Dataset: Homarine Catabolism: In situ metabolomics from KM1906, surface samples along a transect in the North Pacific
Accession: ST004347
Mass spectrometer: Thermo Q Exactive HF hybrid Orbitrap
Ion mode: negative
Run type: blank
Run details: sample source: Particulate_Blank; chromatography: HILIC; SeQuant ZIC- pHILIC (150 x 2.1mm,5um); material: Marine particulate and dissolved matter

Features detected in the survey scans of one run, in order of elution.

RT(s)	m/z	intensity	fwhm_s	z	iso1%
185	88.039	9.6e4	53	-	-
185	140.965	5.8e4	23	-	-
185	136.991	5.7e4	6	-	-
186	117.091	2.3e5	115	-	-
186	61.001	2.0e5	127	-	-
187	276.932	7.0e4	7	-	-
188	115.003	6.7e4	9	-	-
188	212.240	6.3e4	15	-	-
189	94.931	5.9e4	10	-	-
190	112.998	8.8e4	24	-	-
191	141.000	2.7e5	121	-	-
191	414.877	5.5e4	16	-	-
191	252.884	5.0e4	11	-	-
192	143.071	6.2e4	10	-	-
192	78.973	5.0e4	4	-	-
193	186.113	9.4e4	27	-	-
194	227.085	1.1e5	23	-	-
194	111.936	5.7e4	12	-	-
194	157.011	1.1e5	15	-	-
196	91.029	2.6e5	5	-	-
196	82.040	2.3e5	6	-	-
196	82.029	1.5e5	7	-	-
196	120.056	1.3e5	17	-	-
196	110.035	9.5e4	7	-	-
196	71.013	7.5e4	65	-	-
196	93.018	5.7e4	17	-	-
196	253.217	5.6e4	11	-	-
197	61.036	6.7e4	6	-	-
197	117.055	6.1e4	28	-	-
198	137.035	1.5e5	35	-	-
198	80.011	1.0e5	56	-	-
198	171.102	6.9e4	8	-	-
199	292.192	7.1e4	9	-	-
199	74.990	5.7e4	7	-	-
200	93.045	8.1e4	23	-	-
200	165.019	7.8e4	22	-	-
200	172.007	6.2e4	9	-	-
200	326.188	5.6e4	6	-	-
201	212.236	2.4e5	5	-	-
201	211.912	2.2e5	5	-	-
